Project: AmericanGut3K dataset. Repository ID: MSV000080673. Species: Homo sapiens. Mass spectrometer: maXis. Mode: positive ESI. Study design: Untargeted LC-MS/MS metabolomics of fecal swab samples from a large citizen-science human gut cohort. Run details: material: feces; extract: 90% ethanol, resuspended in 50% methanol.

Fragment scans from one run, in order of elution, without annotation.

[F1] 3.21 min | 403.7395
89.059:100 103.040:11 133.085:69 144.075:22 166.089:28 177.111:35 188.104:42 199.124:13 210.115:19 221.137:17 232.129:18 254.145:13 384.234:23 395.228:37

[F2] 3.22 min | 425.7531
89.059:100 133.085:81 144.076:23 155.098:11 166.089:33 177.111:40 188.103:22 210.116:24 221.139:12 232.128:19 406.250:21 414.760:10 417.240:51 417.743:16

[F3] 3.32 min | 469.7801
89.059:100 133.085:100 144.075:26 166.089:40 177.111:64 188.102:40 210.116:29 221.137:40 232.128:23 254.142:21 450.275:33 458.789:33 461.264:54 461.770:30

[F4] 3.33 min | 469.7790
89.059:91 133.085:100 144.076:21 166.089:34 177.112:50 188.103:43 210.117:22 221.137:24 232.129:29 243.148:20 450.277:29 458.790:26 461.267:49 461.770:37

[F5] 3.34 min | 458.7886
89.059:87 102.066:9 133.085:100 134.089:9 155.099:24 166.090:12 177.111:72 188.102:10 199.125:22 221.137:39 243.152:20 265.162:11 450.273:11 457.231:10

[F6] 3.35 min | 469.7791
89.058:77 133.085:100 144.075:20 166.088:18 177.111:55 188.102:26 210.117:18 221.138:27 232.130:19 254.139:15 450.273:19 458.789:21 461.267:47 461.768:33

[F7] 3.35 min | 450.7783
80.054:6 87.043:8 89.058:100 90.062:6 102.066:11 124.080:8 133.085:96 146.090:14 155.098:27 164.105:6 175.098:7 177.111:59 221.136:15 243.146:7

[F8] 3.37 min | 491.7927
89.059:100 133.085:95 134.087:18 144.077:20 166.088:25 177.111:51 188.103:28 210.117:20 221.137:26 232.130:23 254.142:24 480.805:23 483.281:55 483.782:28

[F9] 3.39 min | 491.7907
89.058:93 133.085:100 155.098:18 166.089:17 177.112:41 188.103:21 210.117:22 221.137:29 254.140:17 472.288:18 480.802:23 481.307:16 483.277:48 483.780:25

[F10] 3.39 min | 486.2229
89.059:24 133.085:19 138.090:14 166.089:8 168.063:12 177.111:9 182.080:10 188.102:10 345.144:39 346.145:10 349.138:100 350.142:16 472.292:9 486.223:23

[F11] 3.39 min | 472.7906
87.043:22 89.059:86 102.067:13 124.080:19 133.085:100 155.098:45 177.111:85 199.123:18 219.122:12 221.137:35 243.152:16 265.164:12 283.180:11 327.191:13

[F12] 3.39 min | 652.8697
89.060:100 133.085:54 177.111:28 301.152:22 303.136:19 633.371:23 641.882:40 642.387:33 642.878:19 644.361:91 644.866:38 645.365:31 650.392:20 652.871:35

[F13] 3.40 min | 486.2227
89.059:11 133.085:8 138.090:17 168.064:16 177.111:7 182.079:10 286.104:7 289.118:7 304.115:5 345.144:35 346.146:11 349.138:100 350.140:22 486.223:29

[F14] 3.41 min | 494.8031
80.054:8 87.043:11 89.059:99 102.067:9 124.079:17 133.085:100 146.092:14 155.099:31 177.111:66 199.124:23 221.137:25 243.150:12 265.163:10 398.341:17

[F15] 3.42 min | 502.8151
87.043:12 89.059:90 131.068:9 133.085:100 144.075:10 166.089:20 177.111:60 188.103:12 199.124:20 221.137:37 232.129:9 243.151:20 265.164:10 501.259:15

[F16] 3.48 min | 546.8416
87.043:12 89.059:100 133.085:81 144.077:13 155.098:13 166.088:14 177.111:60 188.104:22 199.125:17 221.137:38 232.129:13 243.148:19 545.288:30 546.841:19

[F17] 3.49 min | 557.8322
89.059:76 133.085:100 177.112:59 188.103:32 210.119:14 221.138:20 232.128:14 538.323:16 546.841:33 547.345:19 549.319:65 549.820:28 555.354:17 557.831:67

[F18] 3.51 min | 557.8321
87.043:13 89.058:95 133.084:100 144.075:11 155.098:13 177.111:73 199.124:18 221.138:33 243.149:10 546.837:13 547.346:15 549.323:32 549.820:15 557.829:39

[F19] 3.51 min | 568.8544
89.059:74 117.091:12 124.081:12 133.085:100 155.097:14 166.088:14 177.111:57 188.103:21 221.137:21 243.150:17 254.141:16 265.165:12 567.302:40 568.862:20

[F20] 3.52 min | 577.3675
89.058:84 133.085:100 177.112:42 210.115:18 221.136:18 254.140:18 295.689:17 568.855:68 569.357:41 569.859:18 571.334:61 571.837:32 575.289:19 577.368:52

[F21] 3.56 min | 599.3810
89.059:89 133.085:100 144.077:23 177.111:51 221.138:27 254.141:14 582.358:19 590.867:67 591.371:50 591.871:26 593.347:56 593.851:24 597.310:14 599.379:63

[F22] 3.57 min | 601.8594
89.059:90 133.085:100 177.111:49 199.122:20 221.137:23 232.129:17 265.164:15 590.867:35 591.375:25 593.346:31 593.852:30 599.386:40 599.887:24 601.857:92

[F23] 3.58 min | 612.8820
89.058:78 133.085:100 177.112:68 221.138:27 243.152:17 333.171:13 344.172:20 468.251:43 591.327:15 592.320:16 593.331:26 609.346:14 611.337:87 612.880:24

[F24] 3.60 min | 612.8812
89.059:55 133.085:100 177.112:83 188.103:26 221.138:58 254.144:19 265.164:19 333.169:19 466.230:22 468.245:42 469.248:19 593.335:28 611.340:92 612.884:29

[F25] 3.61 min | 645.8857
89.058:58 133.084:78 144.077:11 177.109:37 221.136:20 295.693:11 634.899:48 635.401:34 635.896:12 637.375:49 637.874:25 643.407:54 643.912:42 645.883:100

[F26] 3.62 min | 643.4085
89.059:100 133.085:81 144.076:14 177.111:44 221.136:18 232.127:11 254.141:14 626.389:12 634.892:64 635.400:43 635.901:23 637.376:36 637.866:13 643.408:95

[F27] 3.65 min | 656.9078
87.043:15 89.058:100 133.084:96 177.113:68 210.115:16 232.126:14 243.156:21 295.693:13 301.178:18 323.162:18 353.220:15 355.148:21 655.350:38 656.911:45

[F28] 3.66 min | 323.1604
120.081:6 125.085:11 132.962:5 157.101:5 165.088:5 175.077:5 208.058:5 211.110:5 222.187:7 233.106:5 234.116:8 255.190:6 315.138:7 323.162:100

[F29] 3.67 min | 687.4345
87.041:10 89.059:88 124.079:21 133.083:84 177.112:46 265.161:16 295.690:11 678.917:29 679.429:26 679.925:18 681.406:29 681.903:11 682.416:10 687.429:100

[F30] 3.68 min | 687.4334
89.058:64 102.070:21 131.066:21 133.084:76 144.075:39 177.113:56 243.156:24 276.142:18 678.922:54 679.432:25 681.409:15 685.354:15 685.378:15 687.434:100

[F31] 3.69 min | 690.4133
87.042:20 89.059:83 131.073:15 133.084:100 177.112:65 221.136:18 678.921:25 679.430:28 679.921:20 681.406:28 681.901:16 687.433:42 687.933:55 690.418:42

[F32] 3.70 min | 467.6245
80.055:19 89.058:90 102.068:15 124.081:13 133.085:100 144.077:15 146.094:13 155.102:33 166.090:9 175.097:10 177.112:67 215.125:29 221.136:15 254.143:15

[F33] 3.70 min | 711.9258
87.043:20 89.059:62 133.085:100 144.079:16 155.099:23 177.111:52 221.138:21 700.936:52 701.442:23 703.421:20 703.924:27 709.443:85 709.949:41 711.924:96

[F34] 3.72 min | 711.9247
89.060:61 133.084:75 155.099:13 177.112:24 199.131:12 221.140:34 354.128:10 390.228:11 701.444:14 703.408:16 703.913:10 709.445:81 709.960:40 711.925:100

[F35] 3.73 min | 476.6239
80.055:27 87.042:12 89.059:76 102.068:23 124.079:34 133.086:100 134.090:8 146.094:19 155.100:42 168.108:11 177.112:47 199.125:25 221.138:19 265.167:8

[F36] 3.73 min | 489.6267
80.055:14 87.043:10 89.058:95 102.068:41 124.081:32 133.084:100 134.089:13 144.078:15 146.091:30 155.099:45 166.088:17 177.111:77 199.124:24 221.136:60

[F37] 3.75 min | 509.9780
89.059:72 133.085:100 144.078:23 155.099:19 166.088:18 177.112:57 188.100:40 199.124:21 210.112:12 215.125:17 221.138:18 232.129:17 265.162:12 410.310:12

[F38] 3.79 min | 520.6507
80.054:16 87.043:11 89.059:55 102.067:12 124.079:20 133.084:100 146.094:13 155.098:40 168.104:9 177.111:44 188.104:10 190.121:10 199.125:20 221.139:31

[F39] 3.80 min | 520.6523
80.054:34 87.043:21 89.059:91 102.067:24 124.081:19 133.085:100 134.089:11 142.090:10 146.093:16 155.098:25 177.111:90 199.125:18 221.136:26 243.152:10

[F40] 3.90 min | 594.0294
87.043:13 89.059:41 124.083:15 133.085:100 146.094:18 177.111:61 199.123:15 221.137:41 327.196:12 343.165:57 344.168:22 591.314:38 592.325:12 592.374:12

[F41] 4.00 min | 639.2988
89.059:37 138.090:15 301.156:100 302.173:15 328.141:21 329.150:21 349.197:16 413.174:18 429.164:15 498.227:17 605.299:18 636.403:22 637.295:17 639.306:87

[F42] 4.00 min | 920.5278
119.081:22 199.177:31 362.205:30 439.121:19 442.201:20 445.275:22 476.249:21 518.158:15 519.201:16 559.319:36 644.373:22 789.979:21 863.302:20 920.527:100

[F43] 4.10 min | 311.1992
121.065:24 135.077:31 135.115:18 137.092:23 147.079:27 171.009:18 173.097:20 185.022:24 199.042:21 203.140:18 241.124:23 253.159:16 293.191:22 311.202:100

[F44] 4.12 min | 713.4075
121.066:8 133.083:8 203.146:8 225.128:9 265.159:12 311.202:13 312.208:9 339.197:53 340.200:20 341.209:8 355.193:10 357.204:100 358.208:20 359.213:11

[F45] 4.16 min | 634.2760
89.057:32 115.074:26 117.091:14 133.084:36 187.095:16 210.115:16 243.145:15 269.124:15 274.153:14 339.194:14 509.195:100 510.192:28 511.198:20 634.273:85

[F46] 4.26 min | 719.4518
121.066:6 133.100:4 147.077:5 173.095:9 207.136:13 267.172:9 295.203:8 323.197:5 341.211:23 342.215:8 359.221:100 360.224:25 361.235:69 362.239:15

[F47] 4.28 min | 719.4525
121.062:7 147.078:7 173.092:3 207.134:8 267.173:5 295.205:5 297.218:6 323.205:5 341.206:20 357.204:5 359.219:54 360.224:11 361.237:100 362.238:21

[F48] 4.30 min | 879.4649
145.102:17 179.017:15 434.195:25 435.213:15 507.246:38 508.241:78 509.248:17 557.282:22 631.316:67 632.323:32 633.327:36 634.337:34 801.496:15 879.463:100

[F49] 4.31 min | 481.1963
165.073:7 175.093:8 227.113:7 243.150:7 287.135:7 299.142:15 356.118:10 365.173:7 427.318:6 433.188:10 463.243:8 479.189:9 479.242:12 481.196:100

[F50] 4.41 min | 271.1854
107.081:8 123.076:11 142.928:7 147.077:9 162.105:8 169.093:7 213.107:9 218.114:8 227.108:13 235.176:10 239.177:9 254.099:8 259.127:13 271.185:100

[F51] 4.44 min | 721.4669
133.084:4 177.123:4 269.192:5 297.225:11 298.220:5 325.215:3 341.207:5 343.227:23 344.224:8 359.219:17 361.236:100 362.246:18 365.182:5 598.259:4

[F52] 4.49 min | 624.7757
245.936:3 343.165:16 344.169:4 393.971:3 466.235:3 477.988:3 528.148:4 530.145:4 540.007:7 558.015:3 591.316:9 592.323:5 622.029:100 623.032:17

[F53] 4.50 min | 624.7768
343.164:26 344.167:8 455.987:3 466.233:5 477.986:3 528.144:7 529.151:4 530.143:4 540.009:7 591.318:16 592.322:6 593.327:3 622.029:100 623.030:17

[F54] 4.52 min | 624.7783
245.937:3 331.952:3 343.164:21 344.168:6 351.957:3 393.971:3 466.235:4 528.148:7 530.144:4 540.002:6 591.316:13 592.324:3 622.029:100 623.032:16

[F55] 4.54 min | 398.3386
81.069:3 115.958:2 142.022:2 184.076:2 203.107:2 209.157:2 230.933:2 277.139:2 307.243:2 316.302:2 322.164:2 323.181:2 387.092:3 398.341:100

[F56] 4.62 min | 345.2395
93.075:13 122.066:11 167.105:13 239.180:15 240.232:41 241.234:11 298.223:20 311.236:16 315.218:13 325.219:17 327.235:25 328.220:14 343.228:30 345.240:100

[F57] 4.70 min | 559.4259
81.070:16 117.088:35 155.103:18 175.134:66 232.113:22 233.168:74 291.211:16 392.152:21 461.224:19 498.176:16 541.390:100 542.396:32 557.294:34 559.422:58

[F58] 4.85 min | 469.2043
105.067:17 109.064:8 147.110:8 179.142:10 227.179:8 246.121:8 289.141:18 407.211:12 409.171:9 413.285:8 466.240:8 467.223:19 467.308:10 469.208:100

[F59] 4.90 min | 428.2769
76.035:5 121.062:13 122.103:4 161.097:5 171.137:100 172.140:9 308.222:4 335.239:15 353.245:17 385.238:4 409.279:13 410.280:8 426.312:8 428.275:23

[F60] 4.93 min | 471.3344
133.097:6 135.118:3 147.118:3 165.132:2 171.137:100 172.139:7 177.114:2 435.325:2 445.221:3 453.307:26 454.313:9 469.205:7 469.270:5 471.331:7

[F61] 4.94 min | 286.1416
97.069:8 99.074:5 115.055:10 119.082:5 128.056:6 135.041:10 136.047:10 201.053:63 212.140:5 215.097:4 215.121:6 259.911:4 271.166:4 286.139:100

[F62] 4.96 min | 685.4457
121.064:25 135.116:12 149.130:4 163.147:8 173.095:7 269.187:22 297.222:7 307.208:6 325.213:17 326.211:4 341.212:4 343.226:100 344.229:29 345.232:6

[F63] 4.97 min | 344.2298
121.064:100 122.067:9 135.080:9 135.116:28 147.081:9 161.097:11 163.147:11 173.096:8 269.189:48 270.191:11 297.220:32 307.203:8 325.216:31 344.228:10

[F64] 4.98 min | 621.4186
212.915:12 227.923:9 245.938:13 267.941:9 289.942:10 331.953:12 393.969:15 413.978:13 455.988:10 475.991:10 477.990:19 540.004:29 558.022:14 621.419:100

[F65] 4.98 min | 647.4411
89.058:5 90.064:2 133.083:6 171.138:100 172.139:11 177.111:4 215.164:4 299.138:4 303.215:5 629.411:13 630.417:5 631.410:3 645.371:3 647.438:20

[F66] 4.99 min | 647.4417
89.060:7 133.083:5 171.136:100 172.142:16 177.111:5 271.166:2 316.197:3 327.025:3 629.405:13 630.422:5 645.427:3 647.440:17

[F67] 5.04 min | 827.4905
87.043:8 89.057:9 171.135:8 193.095:11 343.123:13 531.256:7 605.314:8 662.373:9 804.776:7 823.520:13 823.560:11 824.467:9 824.574:14 827.502:100

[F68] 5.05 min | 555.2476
119.082:7 160.128:7 173.135:14 207.121:7 235.163:6 409.208:6 435.191:9 436.240:6 437.189:7 495.233:12 496.224:8 553.225:8 553.257:16 555.250:100

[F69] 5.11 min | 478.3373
96.043:11 126.054:30 127.056:6 144.064:57 161.132:6 308.259:11 320.257:16 368.280:25 369.280:7 386.288:100 387.295:11 388.297:6 430.137:9 478.338:9

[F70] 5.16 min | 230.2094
81.068:8 85.066:6 85.100:5 95.084:8 154.057:8 158.194:6 187.026:7 202.216:74 203.218:13 205.098:7 212.204:30 212.236:6 220.201:6 230.209:100

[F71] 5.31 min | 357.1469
81.067:15 147.119:7 164.090:7 171.148:9 185.132:7 201.131:7 233.152:7 240.155:7 243.167:7 249.134:8 314.191:14 332.197:13 355.246:8 357.145:100

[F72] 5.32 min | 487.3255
93.071:8 109.102:11 156.095:9 215.187:12 312.262:21 405.159:13 419.168:21 443.258:8 443.349:13 444.151:18 485.267:10 485.330:8 485.368:10 487.321:100

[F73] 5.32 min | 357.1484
91.053:18 95.081:7 151.074:9 197.051:7 203.149:7 215.027:7 215.169:11 303.949:8 315.226:11 332.203:10 336.116:9 355.224:9 355.317:8 357.148:100

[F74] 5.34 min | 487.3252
133.087:20 135.115:16 175.152:17 215.175:17 216.181:16 247.183:16 293.211:18 299.257:20 413.246:18 426.138:21 441.334:14 443.339:31 460.188:19 487.323:100

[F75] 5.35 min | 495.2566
119.085:12 133.099:19 184.073:21 223.156:12 375.222:23 401.185:12 415.231:11 416.240:11 435.240:13 437.228:10 457.298:11 492.273:11 493.255:19 495.252:100

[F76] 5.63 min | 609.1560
133.084:18 163.036:60 190.127:17 193.049:48 199.128:20 199.168:64 207.064:93 237.075:100 399.107:33 429.118:33 430.121:20 577.141:17 606.356:50 606.429:15

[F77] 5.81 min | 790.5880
117.089:23 131.070:23 133.086:34 175.133:16 251.067:18 393.271:16 407.300:19 454.283:19 476.278:19 693.476:42 768.066:16 774.543:17 787.414:16 790.589:100

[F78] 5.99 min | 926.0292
171.114:42 260.162:40 274.086:36 371.134:42 456.229:28 484.219:42 597.310:58 598.318:28 790.008:35 825.556:72 826.554:50 922.005:100 923.016:32 926.027:40

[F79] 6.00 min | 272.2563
87.044:5 109.099:5 135.068:5 163.146:5 175.148:9 212.204:6 212.240:5 215.082:5 229.190:4 230.247:100 231.252:16 236.175:5 254.242:7 272.255:82

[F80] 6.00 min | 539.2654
407.188:4 435.213:3 439.250:6 451.211:9 477.239:3 490.321:5 490.799:4 509.244:3 511.263:9 521.264:3 536.316:4 537.263:15 537.340:3 539.264:100

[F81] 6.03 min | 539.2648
87.044:5 133.085:5 166.092:4 177.111:5 357.209:4 407.228:3 421.199:4 423.220:5 451.214:5 511.275:4 535.988:4 537.268:12 537.335:8 539.265:100

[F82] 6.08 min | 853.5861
89.059:4 112.986:2 133.084:4 178.115:3 291.227:2 423.230:3 697.945:2 793.366:3 797.383:2 849.532:2 849.615:5 851.440:3 851.512:2 853.590:100

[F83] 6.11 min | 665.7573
85.100:23 89.058:69 121.064:22 124.080:18 133.085:100 144.077:19 166.088:16 177.111:63 221.136:16 247.205:34 291.229:34 407.201:16 451.233:22 665.753:56

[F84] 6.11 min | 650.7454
85.100:25 89.059:100 102.068:20 121.064:30 133.085:72 177.111:67 221.138:23 247.205:27 291.231:26 451.230:19 645.069:19 645.407:33 649.095:19 650.751:51

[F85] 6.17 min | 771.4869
87.042:7 89.059:17 121.064:5 131.070:6 133.085:23 177.112:17 221.139:12 243.151:5 247.205:11 265.165:7 291.230:14 451.228:7 768.984:100 769.487:85

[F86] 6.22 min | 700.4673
87.044:4 89.059:18 133.084:23 177.112:10 221.139:4 227.200:100 228.203:14 247.205:9 291.232:6 685.476:7 691.952:9 692.457:8 694.429:7 700.469:34

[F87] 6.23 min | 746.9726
89.059:22 121.064:8 133.085:29 144.077:6 177.112:19 227.200:100 228.203:15 247.204:13 265.165:6 291.231:10 736.482:6 744.497:33 744.999:31 746.972:50

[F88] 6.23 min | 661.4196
89.059:15 133.085:20 177.111:11 221.139:4 227.200:100 228.204:16 265.164:4 641.449:12 642.454:5 650.407:3 658.474:47 658.921:30 659.420:24 659.479:23

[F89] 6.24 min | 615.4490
89.059:11 121.063:3 133.084:13 177.111:8 221.137:4 227.200:100 228.203:14 291.230:3 597.422:14 598.424:5 606.385:3 606.882:3 612.415:5 615.450:15

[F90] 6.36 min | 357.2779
83.083:10 105.068:9 119.083:18 121.099:16 133.103:11 145.099:15 147.117:19 175.144:15 193.122:8 215.180:17 229.158:9 340.271:16 355.243:54 357.275:100

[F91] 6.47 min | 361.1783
135.006:9 139.109:12 170.102:8 199.112:5 231.203:7 253.018:6 340.891:7 341.349:10 359.238:7 359.274:7 361.174:100
